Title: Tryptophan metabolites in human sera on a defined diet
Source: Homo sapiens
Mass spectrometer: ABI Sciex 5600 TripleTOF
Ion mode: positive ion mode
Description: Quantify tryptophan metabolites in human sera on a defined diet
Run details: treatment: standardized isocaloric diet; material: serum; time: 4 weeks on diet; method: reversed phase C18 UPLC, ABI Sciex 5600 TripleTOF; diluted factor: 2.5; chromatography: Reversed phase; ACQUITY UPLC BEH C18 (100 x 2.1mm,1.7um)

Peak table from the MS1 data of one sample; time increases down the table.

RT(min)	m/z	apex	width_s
3.95	171.014	1.0e2	62
3.95	163.125	1.0e2	14
3.95	82.019	9.9e1	14
3.95	118.949	8.5e1	62
3.95	175.059	8.3e1	28
3.95	309.874	8.3e1	14
3.95	282.310	7.9e1	34
3.95	158.169	4.0e1	23
3.99	195.935	4.2e2	21
3.99	205.108	3.9e2	16
3.99	391.330	3.4e2	32
3.99	158.134	2.4e2	18
3.99	142.978	1.4e2	32
3.99	182.100	1.1e2	30
3.99	116.983	6.1e1	51
3.99	230.971	6.0e1	46
3.99	163.956	6.0e1	53
3.99	156.085	5.8e1	32
3.99	69.018	4.0e1	18
4.03	271.292	2.5e2	9
4.03	341.134	2.4e2	55
4.03	132.077	2.2e2	16
4.03	253.207	2.0e2	28
4.03	193.940	1.9e2	14
4.03	258.128	1.9e2	39
4.03	112.085	1.8e2	9
4.03	146.072	1.8e2	18
4.03	113.044	1.8e2	21
4.03	212.997	1.6e2	18
4.03	303.916	1.6e2	11
4.03	221.138	1.4e2	28
4.03	355.113	1.4e2	16
4.03	234.006	1.4e2	14
4.03	367.342	1.3e2	18
4.03	193.104	1.3e2	11
4.03	100.940	1.3e2	16
4.03	171.096	1.3e2	34
4.03	116.081	1.3e2	28
4.03	86.103	1.2e2	46
4.03	135.128	1.2e2	28
4.03	223.088	1.2e2	28
4.03	121.074	1.1e2	18
4.03	81.022	1.1e2	14
4.03	102.064	1.0e2	21
4.03	99.958	9.9e1	44
4.03	101.948	9.5e1	25
4.03	129.983	9.0e1	32
4.03	113.070	9.0e1	60
4.03	255.261	8.5e1	37
4.03	142.954	7.1e1	21
4.03	83.946	6.8e1	21
4.03	84.087	4.2e1	28
4.07	170.134	1.4e2	23
4.07	261.158	9.6e1	23
4.07	209.962	6.3e1	14
4.07	185.004	6.0e1	25
4.07	139.051	5.0e1	32
4.07	79.005	4.6e1	23
4.10	286.046	6.2e2	9
4.10	105.078	3.7e2	23
4.10	124.095	3.2e2	21
4.10	166.102	2.4e2	11
4.10	133.077	2.1e2	18
4.10	215.113	1.4e2	32
4.10	218.127	1.2e2	14
4.10	200.147	1.0e2	14
4.10	288.934	9.9e1	30
4.10	179.125	9.2e1	41
4.10	369.396	8.8e1	18
4.10	265.052	6.6e1	18
4.14	244.030	5.2e2	9
4.14	109.074	4.4e2	9
4.14	111.054	2.8e2	9
4.14	127.088	2.8e2	11
4.14	81.076	2.5e2	14
4.14	87.051	2.4e2	14
4.14	201.097	5.8e1	25
4.14	141.995	5.6e1	21
4.14	134.082	4.9e1	16
4.14	97.072	4.0e1	14
4.18	173.097	8.6e2	14
4.18	171.164	2.6e2	9
4.18	235.195	1.5e2	30
4.18	177.076	1.5e2	21
4.18	103.965	1.1e2	41
4.18	142.098	1.1e2	25
4.18	241.909	9.4e1	25
4.18	131.129	6.9e1	37
4.18	202.973	5.7e1	14
4.22	95.093	7.0e2	14
4.22	141.105	6.9e2	18
4.22	77.044	8.8e1	16
4.22	269.178	6.9e1	14
4.26	201.131	3.8e2	9
4.26	126.976	3.5e2	51
4.26	270.310	2.1e2	23
4.26	101.068	1.9e2	12
4.26	168.085	1.8e2	11
4.26	135.093	1.7e2	16
4.26	160.979	1.5e2	18
